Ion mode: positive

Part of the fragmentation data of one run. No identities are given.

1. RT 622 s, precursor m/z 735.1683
97.1003/0.23
185.1190/0.25
215.1520/0.22
266.8378/0.23
267.1750/0.25
330.2032/0.42
361.2652/0.24
385.3823/0.22
487.1883/0.28
621.4093/0.26
687.1660/0.25
730.1528/0.27
731.4951/0.46
732.0010/0.35
732.5032/0.23
733.0100/0.40
733.5266/0.76
735.1690/1.00

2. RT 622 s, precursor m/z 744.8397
137.1041/0.31
298.8672/0.18
309.1711/0.19
316.8448/0.18
333.6786/0.21
344.7308/0.21
487.3278/0.23
492.6563/0.24
503.3353/0.18
594.8095/0.21
661.3643/0.18
699.9774/0.21
709.4772/0.24
725.4879/0.32
725.8409/0.26
729.1531/0.21
741.0531/0.72
744.8390/1.00

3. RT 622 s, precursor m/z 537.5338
124.9997/0.04
135.9773/0.03
168.0320/0.03
205.0860/0.03
265.7868/0.06
281.2902/0.11
282.1753/0.03
282.2781/1.00
283.2842/0.32
299.3214/0.11
371.0155/0.03
401.0586/0.03
465.2905/0.03
467.2784/0.06
489.4227/0.04
535.2742/0.04
535.3242/0.03
537.5375/0.58

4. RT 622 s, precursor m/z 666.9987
82.9429/0.06
85.0971/0.04
89.0548/0.07
188.9702/0.04
221.0755/0.04
282.1108/0.04
298.2534/0.04
339.1531/0.04
341.3509/0.06
365.1310/0.07
503.6553/0.05
547.8618/0.04
620.3506/0.04
663.4466/0.19
663.9631/0.07
664.4642/0.11
665.4764/0.30
666.9982/1.00

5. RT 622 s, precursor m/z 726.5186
87.0439/0.12
123.0406/0.08
157.1023/0.08
186.1154/0.08
267.1806/0.12
297.1751/0.07
383.2568/0.07
641.9387/0.12
685.4389/0.22
686.4344/0.26
687.4507/0.11
688.5223/0.11
713.4781/0.07
723.5289/0.08
724.0225/0.10
724.5208/0.09
724.8434/0.08
726.5107/1.00

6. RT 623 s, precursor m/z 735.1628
185.1139/0.14
206.1458/0.14
243.1602/0.16
247.1744/0.13
285.1482/0.12
301.1961/0.13
554.3902/0.18
583.4060/0.12
705.0275/0.13
728.5570/0.14
732.0056/0.24
732.2487/0.24
732.5087/0.38
733.0549/0.16
733.1667/0.14
733.5175/0.29
733.5830/0.16
735.1675/1.00

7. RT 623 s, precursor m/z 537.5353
115.9613/0.03
254.2490/0.06
281.2994/0.25
282.2791/1.00
283.2831/0.20
284.2858/0.05
299.3076/0.38
300.3050/0.03
373.2433/0.03
406.2791/0.03
489.8070/0.05
494.9963/0.05
498.0339/0.03
534.6896/0.03
535.2750/0.06
535.3107/0.05
535.4042/0.04
537.5372/0.96

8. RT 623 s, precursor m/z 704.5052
183.0660/0.11
215.1398/0.09
237.1185/0.08
285.2856/0.11
298.1349/0.09
345.1586/0.09
360.9690/0.08
364.9973/0.09
371.0903/0.08
382.2470/0.11
406.2563/0.08
484.3725/0.08
658.9380/0.08
699.5585/0.15
701.3579/0.11
701.4883/0.15
702.4805/0.20
704.5005/1.00

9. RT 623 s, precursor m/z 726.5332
81.0262/0.47
117.0921/0.44
206.1442/0.55
273.1948/0.39
349.2069/0.36
383.2589/0.41
389.2530/0.50
612.4368/0.38
685.4360/0.85
686.4337/0.79
695.2256/0.37
700.4728/0.38
723.5137/1.00
723.7335/0.46
723.9924/0.36
724.1895/0.66
724.8296/0.67
725.0058/0.45

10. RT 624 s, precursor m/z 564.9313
97.1040/0.22
101.0693/0.15
117.0900/0.16
132.9861/0.12
135.1119/0.12
282.2408/0.11
309.9909/0.11
326.8115/0.15
328.9928/0.23
511.3026/0.12
561.4028/0.13
561.5197/0.48
561.9067/0.11
562.3589/0.15
562.5327/0.45
563.2589/0.14
563.3327/0.12
564.9322/1.00

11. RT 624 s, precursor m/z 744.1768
99.0810/0.07
157.1229/0.08
199.1325/0.07
264.1778/0.09
285.8744/0.09
286.8545/0.07
307.1424/0.10
416.2785/0.09
439.2871/0.07
740.0444/0.29
740.5478/1.00
740.8121/0.09
740.9058/0.07
741.0541/0.38
741.5333/0.14
742.0546/0.10
742.2744/0.09
742.4980/0.12

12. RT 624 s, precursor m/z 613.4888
153.1669/0.03
173.0750/0.03
305.7573/0.03
377.1230/0.03
417.2531/0.03
449.0349/0.03
539.4732/0.03
548.0411/0.03
559.5114/0.05
562.3895/0.04
582.7079/0.03
590.5764/0.03
609.9468/1.00
610.3430/0.03
610.4481/0.58
610.9456/0.26
611.3119/0.04
611.4638/0.08

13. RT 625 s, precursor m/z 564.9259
81.0281/0.07
226.9573/0.07
280.9521/0.09
308.3219/0.08
317.1685/0.08
328.9940/0.08
337.1272/0.07
337.2335/0.11
349.2892/0.09
363.8811/0.09
382.9479/0.07
470.8670/0.07
494.9283/0.08
521.3851/0.08
561.5208/0.67
562.5342/0.22
563.3730/0.12
564.9262/1.00

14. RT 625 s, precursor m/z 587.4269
80.9448/0.10
134.9978/0.14
136.9757/0.06
180.0664/0.06
182.8932/0.06
186.1235/0.06
189.0112/0.05
212.0297/0.06
217.1813/0.06
237.1093/0.06
245.1146/0.06
343.1295/0.07
381.2518/0.09
403.2199/0.06
455.9803/0.08
505.1555/0.06
585.3770/0.07
587.4295/1.00

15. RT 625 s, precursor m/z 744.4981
83.0576/0.20
177.0059/0.25
209.1351/0.22
243.1513/0.19
409.2769/0.20
532.0259/0.20
560.4985/0.23
689.8074/0.19
740.0141/0.24
740.4567/0.27
740.5416/1.00
740.9907/0.22
741.0546/0.86
741.5195/0.46
741.5571/0.51
742.0031/0.19
742.4258/0.19
742.5258/0.29

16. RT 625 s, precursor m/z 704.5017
85.0883/0.11
177.0861/0.09
203.0474/0.10
233.1780/0.13
294.1778/0.12
357.2644/0.12
398.1765/0.11
399.7881/0.11
555.2546/0.09
569.2405/0.09
610.4443/0.09
635.4020/0.11
637.9894/0.09
684.9632/0.11
701.3762/0.09
701.6631/0.09
702.4920/0.17
704.5090/1.00

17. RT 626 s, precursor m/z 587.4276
85.0991/0.03
90.9742/0.04
101.0625/0.03
260.9539/0.03
299.8582/0.03
331.1901/0.03
368.1729/0.03
416.8046/0.03
448.2927/0.03
477.1299/0.03
528.2502/0.03
544.0585/0.03
563.3632/0.03
583.8930/0.05
584.5177/0.04
585.3420/0.05
585.3947/0.03
587.4329/1.00

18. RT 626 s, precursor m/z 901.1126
87.0407/0.13
215.1307/0.12
216.9213/0.12
235.1184/0.12
283.2610/0.13
624.8745/0.12
675.4451/0.12
815.5604/0.14
819.5482/0.33
841.5991/0.12
841.6274/0.17
841.9198/0.35
861.5947/0.13
869.5485/0.12
897.0964/0.20
897.6433/0.15
898.6133/0.27
901.1069/1.00

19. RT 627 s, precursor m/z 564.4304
219.0549/0.03
276.9751/0.03
282.2751/0.04
288.0951/0.03
295.1506/0.04
327.8784/0.03
337.1505/0.04
429.4311/0.03
430.2719/0.03
447.3234/0.03
510.9336/0.03
522.3813/0.05
561.3517/0.05
561.5259/0.18
562.3755/0.04
562.5245/0.05
562.8678/0.03
564.4290/1.00

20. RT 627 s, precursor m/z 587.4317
117.0909/0.02
122.0570/0.03
164.0684/0.03
165.0165/0.03
177.0134/0.03
281.3157/0.03
357.2487/0.03
381.0090/0.02
420.1267/0.02
439.2295/0.02
524.2727/0.02
525.0492/0.03
527.4446/0.02
571.3064/0.02
584.7564/0.03
585.4576/0.03
585.7314/0.03
587.4326/1.00

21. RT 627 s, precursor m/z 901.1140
134.1186/0.23
161.1169/0.21
166.1303/0.21
173.0762/0.31
588.4733/0.22
752.9128/0.22
768.5303/0.25
794.8088/0.22
818.8713/0.21
819.5494/0.43
820.0439/0.54
840.9100/0.30
897.5649/0.31
898.1304/0.33
898.3700/0.21
898.6317/0.36
899.2961/0.23
901.1158/1.00

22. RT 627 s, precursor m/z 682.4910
123.0410/0.09
177.0885/0.10
221.1157/0.09
261.1398/0.08
320.2622/0.10
334.9720/0.08
344.1114/0.09
388.1756/0.07
439.2154/0.09
508.0830/0.08
641.0870/0.09
662.0062/0.10
671.4933/0.09
679.5012/0.16
680.4752/0.12
680.5234/0.17
680.9733/0.13
682.4879/1.00

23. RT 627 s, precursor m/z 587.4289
112.0784/0.02
117.0882/0.04
135.0013/0.02
137.0451/0.02
211.0927/0.02
212.9857/0.02
217.1053/0.03
261.1307/0.02
280.9758/0.02
327.9606/0.02
362.1543/0.02
369.1295/0.03
487.3506/0.02
493.1855/0.02
585.3480/0.02
585.4049/0.05
585.8088/0.02
587.4314/1.00

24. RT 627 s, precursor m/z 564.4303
129.9792/0.03
173.0552/0.04
187.0462/0.03
209.0757/0.03
223.0980/0.04
227.0859/0.03
251.0466/0.03
254.1591/0.03
260.1180/0.03
401.1330/0.03
407.2164/0.04
450.2220/0.04
467.2870/0.03
521.2123/0.03
561.5202/0.17
562.2275/0.03
562.3273/0.03
564.4277/1.00

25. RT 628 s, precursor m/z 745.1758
285.8517/0.12
314.2055/0.10
329.1922/0.10
397.3666/0.08
462.3210/0.08
467.2713/0.10
472.2856/0.07
519.3347/0.09
570.3624/0.08
621.4211/0.07
726.4850/0.07
741.0974/0.08
741.5414/0.10
741.8453/0.14
742.0330/0.15
743.2582/0.12
743.4971/0.11
745.1784/1.00

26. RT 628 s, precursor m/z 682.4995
85.0899/0.08
174.0795/0.06
192.0811/0.06
308.1655/0.07
328.2601/0.09
366.9342/0.08
374.9695/0.07
383.2664/0.06
459.4166/0.06
516.0026/0.07
539.3529/0.06
546.8482/0.07
618.3701/0.07
662.4579/0.07
674.5404/0.06
679.4704/0.08
680.7066/0.09
682.4904/1.00

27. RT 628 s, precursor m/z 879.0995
138.0608/0.09
283.2653/0.16
301.7065/0.11
311.2816/0.13
355.3157/0.11
482.8134/0.11
711.4043/0.09
760.5433/0.08
798.3508/0.11
832.4326/0.08
841.5694/0.20
875.1868/0.08
875.6011/0.22
875.9503/0.16
876.0999/0.16
876.5688/0.13
876.6195/0.13
879.1050/1.00

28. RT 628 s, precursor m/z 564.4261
145.0231/0.03
161.0175/0.04
174.0771/0.02
191.0252/0.03
193.7748/0.03
207.0741/0.03
241.2564/0.02
253.1094/0.03
298.1908/0.03
317.1693/0.03
480.7858/0.03
495.1986/0.03
546.9875/0.03
560.5250/0.05
561.5266/0.07
562.4721/0.04
562.5262/0.03
564.4302/1.00

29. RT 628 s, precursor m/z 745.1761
118.0928/0.07
180.1450/0.08
228.8171/0.08
239.1038/0.08
244.1652/0.08
365.2923/0.08
377.2444/0.07
421.7214/0.08
519.8483/0.09
554.8748/0.07
603.4142/0.08
720.5052/0.09
737.5128/0.12
742.0474/0.08
742.5123/0.08
742.8444/0.08
743.5109/0.23
745.1835/1.00

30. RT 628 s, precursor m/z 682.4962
141.1586/0.09
259.0800/0.08
306.8796/0.09
318.2228/0.09
357.3478/0.07
364.2125/0.16
381.9071/0.07
390.9283/0.09
409.2695/0.10
440.2110/0.09
462.6750/0.07
665.4666/0.10
677.8482/0.09
679.8019/0.08
680.0176/0.09
680.5214/0.16
680.6544/0.14
682.4933/1.00

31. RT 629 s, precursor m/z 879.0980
190.9006/0.10
217.1029/0.28
363.1617/0.10
689.0351/0.09
738.7189/0.13
783.5570/0.09
794.0480/0.15
856.7778/0.10
862.2609/0.09
875.6206/0.12
875.9666/0.17
876.1083/0.08
876.2733/0.15
876.6185/0.33
876.9359/0.14
877.1052/0.12
877.5927/0.15
879.1003/1.00

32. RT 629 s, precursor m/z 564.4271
87.0448/0.04
93.0687/0.02
99.1153/0.02
123.0399/0.02
148.1037/0.02
258.8964/0.03
331.2178/0.02
370.1587/0.02
383.0721/0.02
397.0467/0.03
509.2394/0.03
544.0034/0.02
559.3586/0.02
561.3954/0.03
561.4518/0.02
561.5336/0.09
562.8707/0.03
564.4302/1.00

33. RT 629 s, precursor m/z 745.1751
166.1292/0.05
178.9826/0.05
272.1780/0.05
305.8738/0.06
316.7126/0.06
317.9758/0.05
331.2145/0.05
351.2238/0.05
389.9383/0.07
405.1090/0.07
474.3087/0.05
563.3767/0.06
571.0728/0.07
741.5510/0.07
742.0380/0.11
742.9871/0.07
743.5170/0.07
745.1786/1.00

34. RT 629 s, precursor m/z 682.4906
184.9778/0.05
186.1190/0.07
228.2467/0.06
240.1244/0.05
283.1136/0.05
297.3093/0.08
395.0063/0.06
487.3258/0.06
513.1797/0.07
609.9530/0.05
616.4705/0.07
637.4695/0.08
658.1842/0.06
679.3248/0.09
680.5132/0.12
680.6921/0.05
680.8631/0.06
682.4974/1.00

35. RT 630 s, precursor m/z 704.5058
99.0790/0.09
157.0931/0.10
198.0848/0.09
222.9810/0.09
425.0597/0.08
542.4075/0.08
587.4274/0.08
609.4397/0.08
613.9015/0.09
663.7706/0.10
668.5071/0.09
700.7880/0.14
701.4164/0.08
701.4910/0.09
701.5410/0.09
702.0565/0.11
702.4783/0.08
704.5051/1.00

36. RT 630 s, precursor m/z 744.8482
117.0896/0.04
175.1298/0.04
239.0925/0.04
267.1816/0.04
344.9055/0.08
367.1779/0.04
404.0281/0.04
642.4454/0.06
682.5015/0.05
725.4948/0.05
740.5414/0.05
741.0446/0.11
741.4966/0.04
741.5483/0.17
742.9947/0.06
743.1895/0.09
743.2529/0.04
744.8459/1.00

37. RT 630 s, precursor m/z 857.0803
183.0392/0.07
278.1537/0.07
438.2892/0.08
438.7884/0.07
463.9170/0.07
601.4388/0.07
621.2468/0.09
685.4489/0.07
774.0197/0.07
795.0896/0.10
812.0596/0.09
816.2528/0.10
852.7977/0.10
853.5637/0.17
854.5944/0.11
854.8640/0.13
855.1036/0.11
857.0826/1.00

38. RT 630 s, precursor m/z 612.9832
81.0309/0.26
86.1034/0.30
115.0798/0.22
124.0840/0.23
253.1081/0.22
299.9414/0.27
317.1043/0.25
363.2909/0.26
529.8915/0.22
563.4075/0.22
571.8233/0.25
574.9983/0.21
605.0177/0.23
609.4436/0.94
609.9431/1.00
610.4409/0.99
611.2990/0.53
611.3372/0.32

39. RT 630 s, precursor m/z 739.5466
117.0901/0.06
157.1033/0.03
247.8266/0.03
389.2458/0.03
438.2866/0.04
447.2859/0.06
641.4194/0.04
691.7635/0.03
706.1426/0.03
735.8249/0.04
735.9974/0.03
736.9821/0.06
737.0653/0.04
737.4938/0.04
737.5779/0.05
737.8569/0.03
737.9985/0.03
739.5484/1.00
